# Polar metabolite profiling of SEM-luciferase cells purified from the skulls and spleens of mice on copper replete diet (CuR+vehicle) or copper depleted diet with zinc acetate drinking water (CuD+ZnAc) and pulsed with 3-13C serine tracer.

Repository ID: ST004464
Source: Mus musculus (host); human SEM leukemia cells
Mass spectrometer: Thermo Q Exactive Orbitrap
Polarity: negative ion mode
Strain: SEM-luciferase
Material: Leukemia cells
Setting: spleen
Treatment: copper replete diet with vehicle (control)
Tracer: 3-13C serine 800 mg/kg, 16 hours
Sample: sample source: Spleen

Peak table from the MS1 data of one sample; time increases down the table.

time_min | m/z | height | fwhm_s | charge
10.64 | 477.492 | 2.8e5 | 9 | -
10.64 | 547.222 | 2.6e5 | 30 | -
10.64 | 224.057 | 1.9e5 | 43 | -
10.66 | 346.057 | 3.5e6 | 24 | -
10.66 | 362.042 | 3.4e6 | 16 | -
10.66 | 309.047 | 1.5e6 | 16 | 1
10.66 | 631.972 | 5.7e5 | 12 | -
10.66 | 180.522 | 4.8e5 | 13 | -
10.66 | 445.064 | 3.7e5 | 12 | -
10.66 | 407.064 | 3.2e5 | 20 | -
10.66 | 352.974 | 3.2e5 | 31 | -
10.66 | 372.041 | 3.1e5 | 14 | -
10.66 | 158.010 | 3.0e5 | 14 | -
10.66 | 185.969 | 2.4e5 | 29 | -
10.66 | 189.041 | 2.3e5 | 10 | -
10.66 | 129.056 | 2.1e5 | 73 | -
10.66 | 440.999 | 1.9e5 | 13 | -
10.68 | 241.012 | 3.2e6 | 13 | -
10.68 | 359.990 | 5.0e5 | 14 | -
10.68 | 424.978 | 4.4e5 | 14 | -
10.68 | 543.944 | 3.3e5 | 15 | -
10.68 | 130.051 | 2.6e5 | 8 | -
10.68 | 203.104 | 2.4e5 | 14 | -
10.68 | 115.077 | 2.4e5 | 67 | -
10.68 | 173.082 | 2.2e5 | 25 | -
10.68 | 145.062 | 1.7e5 | 41 | -
10.68 | 265.057 | 1.6e5 | 8 | -
10.68 | 147.050 | 1.5e5 | 9 | -
10.70 | 588.983 | 6.5e5 | 13 | -
10.70 | 704.005 | 6.2e5 | 6 | 1
10.70 | 476.991 | 6.0e5 | 13 | -
10.70 | 153.991 | 5.2e5 | 12 | -
10.70 | 536.069 | 4.3e5 | 14 | -
10.70 | 366.971 | 3.0e5 | 22 | -
10.70 | 364.056 | 2.0e5 | 14 | -
10.72 | 308.979 | 7.2e5 | 13 | -
10.72 | 353.053 | 4.6e5 | 16 | -
10.72 | 380.037 | 3.6e5 | 14 | -
10.72 | 197.018 | 3.3e5 | 10 | -
10.74 | 197.978 | 1.2e6 | 15 | -
10.74 | 461.059 | 9.2e5 | 18 | -
10.74 | 602.989 | 7.5e5 | 35 | -
10.74 | 281.052 | 3.4e5 | 17 | -
10.76 | 261.967 | 7.8e5 | 14 | -
10.76 | 451.074 | 7.4e5 | 18 | -
10.76 | 299.042 | 4.3e5 | 13 | -
10.76 | 237.125 | 2.0e5 | 21 | -
10.76 | 200.998 | 1.6e5 | 22 | -
10.77 | 259.023 | 1.2e6 | 14 | -
10.77 | 383.048 | 3.0e5 | 44 | -
10.77 | 517.998 | 2.8e5 | 37 | -
10.77 | 281.249 | 2.5e5 | 71 | -
10.77 | 343.025 | 2.2e5 | 9 | -
10.77 | 214.985 | 1.8e5 | 9 | -
10.79 | 390.038 | 8.2e5 | 40 | -
10.79 | 465.090 | 2.7e5 | 30 | -
10.79 | 112.041 | 2.3e5 | 54 | -
10.79 | 143.072 | 1.8e5 | 10 | -
10.79 | 294.995 | 1.4e5 | 9 | -
10.81 | 263.041 | 3.4e5 | 30 | -
10.81 | 115.040 | 3.2e5 | 95 | -
10.81 | 503.056 | 2.8e5 | 15 | -
10.81 | 184.062 | 2.6e5 | 38 | -
10.81 | 304.062 | 2.0e5 | 25 | -
10.81 | 448.006 | 1.9e5 | 7 | -
10.83 | 367.053 | 1.9e6 | 34 | 1
10.83 | 408.060 | 9.8e5 | 42 | 1
10.83 | 357.048 | 3.7e5 | 19 | -
10.83 | 207.030 | 2.4e5 | 73 | -
10.83 | 164.036 | 2.2e5 | 29 | -
10.83 | 240.052 | 2.0e5 | 57 | -
10.83 | 206.031 | 1.9e5 | 15 | -
10.83 | 227.021 | 1.5e5 | 10 | -
10.83 | 424.055 | 1.4e5 | 12 | -
10.83 | 112.999 | 1.3e5 | 9 | -
10.85 | 96.978 | 4.7e5 | 82 | -
10.85 | 141.015 | 2.8e5 | 29 | -
10.85 | 125.036 | 2.2e5 | 9 | -
10.85 | 152.996 | 2.0e5 | 10 | -
10.87 | 341.074 | 2.6e6 | 19 | 1
10.87 | 245.031 | 1.6e6 | 14 | -
10.87 | 309.507 | 4.0e5 | 12 | -
10.87 | 539.070 | 3.1e5 | 16 | -
10.87 | 429.089 | 2.9e5 | 12 | -
10.87 | 743.075 | 2.1e5 | 10 | -
10.87 | 221.031 | 2.0e5 | 16 | -
10.87 | 154.062 | 1.8e5 | 8 | -
10.87 | 298.157 | 1.8e5 | 9 | -
10.87 | 171.140 | 1.7e5 | 27 | -
10.87 | 426.043 | 1.3e5 | 7 | -
10.89 | 335.007 | 2.8e6 | 13 | 1
10.89 | 425.083 | 6.7e5 | 13 | -
10.89 | 172.958 | 6.5e5 | 51 | -
10.89 | 288.977 | 3.2e5 | 16 | -
10.89 | 232.925 | 2.8e5 | 12 | -
10.89 | 291.017 | 2.4e5 | 13 | -
10.89 | 233.031 | 2.3e5 | 46 | -
10.89 | 495.081 | 2.3e5 | 28 | -
10.89 | 174.947 | 2.0e5 | 39 | -
10.89 | 468.068 | 1.7e5 | 8 | -
10.91 | 263.022 | 2.8e5 | 12 | -
10.91 | 80.012 | 2.4e5 | 65 | -
10.91 | 241.060 | 1.5e5 | 10 | -
10.91 | 108.046 | 1.1e5 | 10 | -
10.91 | 198.022 | 1.1e5 | 9 | -
10.93 | 275.089 | 9.5e5 | 13 | -
10.93 | 182.059 | 4.3e5 | 37 | -
10.93 | 235.046 | 4.0e5 | 20 | -
10.93 | 302.021 | 3.5e5 | 10 | -
10.93 | 259.046 | 2.8e5 | 68 | -
10.93 | 293.016 | 2.0e5 | 10 | -
10.93 | 213.078 | 1.5e5 | 9 | -
10.93 | 245.067 | 1.3e5 | 8 | -
10.93 | 154.975 | 1.2e5 | 6 | -
10.93 | 161.994 | 1.2e5 | 8 | -
10.95 | 197.978 | 1.5e6 | 28 | -
10.95 | 197.979 | 1.5e6 | 15 | -
10.95 | 303.017 | 1.3e6 | 13 | -
10.95 | 275.041 | 8.2e5 | 28 | -
10.95 | 319.012 | 7.4e5 | 13 | -
10.95 | 334.011 | 7.3e5 | 15 | -
10.95 | 149.009 | 6.8e5 | 15 | -
10.95 | 153.990 | 6.6e5 | 19 | -
10.95 | 379.089 | 6.4e5 | 86 | -
10.95 | 742.073 | 5.0e5 | 14 | -
10.95 | 337.023 | 4.1e5 | 14 | -
10.95 | 449.039 | 4.0e5 | 22 | -
10.95 | 375.039 | 3.7e5 | 29 | -
10.95 | 175.017 | 3.6e5 | 10 | -
10.95 | 318.016 | 2.4e5 | 9 | -
10.95 | 100.004 | 1.9e5 | 14 | -
10.95 | 277.145 | 1.5e5 | 24 | -
10.97 | 295.031 | 7.6e5 | 13 | -
10.97 | 288.918 | 6.9e5 | 78 | -
10.97 | 246.991 | 4.1e5 | 9 | -
10.97 | 183.030 | 2.4e5 | 22 | -
10.97 | 164.018 | 1.9e5 | 9 | -
10.97 | 123.995 | 1.7e5 | 19 | -
10.97 | 382.966 | 1.6e5 | 20 | -
10.99 | 133.015 | 3.3e6 | 5 | -
10.99 | 213.041 | 3.4e5 | 22 | -
10.99 | 295.068 | 2.2e5 | 38 | -
10.99 | 362.994 | 2.2e5 | 41 | -
10.99 | 130.015 | 1.5e5 | 34 | -
11.01 | 303.084 | 1.2e6 | 13 | 1
11.01 | 578.962 | 7.2e5 | 21 | 1
11.01 | 425.074 | 4.6e5 | 20 | -
11.01 | 201.004 | 3.1e5 | 22 | -
11.01 | 197.971 | 2.9e5 | 24 | -
11.01 | 265.148 | 2.6e5 | 32 | -
11.01 | 349.055 | 2.4e5 | 20 | -
11.01 | 241.036 | 2.1e5 | 23 | -
11.01 | 381.982 | 1.7e5 | 9 | -
11.01 | 164.072 | 1.7e5 | 16 | -
11.01 | 238.977 | 1.5e5 | 9 | -
11.01 | 341.110 | 1.2e5 | 8 | -
11.03 | 313.021 | 3.7e5 | 15 | -
11.03 | 206.968 | 3.4e5 | 16 | -
11.03 | 285.073 | 3.2e5 | 12 | -
11.03 | 485.097 | 2.2e5 | 7 | -
11.03 | 94.993 | 2.2e5 | 68 | -
11.03 | 171.103 | 2.2e5 | 22 | -
11.03 | 558.114 | 1.8e5 | 20 | -
11.03 | 440.087 | 1.8e5 | 12 | -
11.03 | 94.030 | 1.7e5 | 15 | -
11.04 | 197.978 | 1.4e6 | 22 | -
11.04 | 153.992 | 6.2e5 | 9 | -
11.04 | 505.065 | 3.3e5 | 30 | -
11.04 | 187.098 | 2.8e5 | 61 | -
11.04 | 181.026 | 1.6e5 | 29 | -
11.06 | 88.988 | 2.1e6 | 22 | -
11.06 | 426.071 | 1.7e6 | 26 | 1
11.06 | 285.026 | 8.5e5 | 17 | -
11.06 | 265.057 | 6.4e5 | 12 | -
11.06 | 343.033 | 5.6e5 | 14 | -
11.06 | 232.010 | 2.9e5 | 20 | -
11.06 | 423.981 | 2.5e5 | 12 | -
11.06 | 249.062 | 2.1e5 | 36 | -
11.06 | 313.165 | 2.0e5 | 41 | -
11.06 | 540.090 | 1.6e5 | 7 | -
11.06 | 214.000 | 1.6e5 | 20 | -
11.06 | 351.058 | 1.4e5 | 13 | -
11.06 | 139.990 | 1.3e5 | 8 | -
11.06 | 189.005 | 1.2e5 | 7 | -
11.08 | 133.015 | 3.4e6 | 9 | -
11.08 | 380.017 | 1.4e6 | 16 | 1
11.08 | 78.959 | 1.4e6 | 9 | -
11.08 | 365.037 | 8.1e5 | 20 | 1
11.08 | 541.086 | 6.3e5 | 26 | -
11.08 | 523.076 | 5.2e5 | 23 | -
11.08 | 231.051 | 2.9e5 | 23 | -
11.08 | 385.064 | 2.7e5 | 29 | -
11.08 | 441.992 | 2.7e5 | 13 | -
11.08 | 124.023 | 1.9e5 | 13 | -
11.08 | 243.052 | 1.8e5 | 10 | -
11.08 | 116.960 | 1.8e5 | 31 | -
11.08 | 175.062 | 1.8e5 | 20 | -
11.08 | 411.049 | 1.6e5 | 14 | -
11.08 | 236.106 | 1.5e5 | 13 | -
11.10 | 423.994 | 2.8e5 | 13 | -
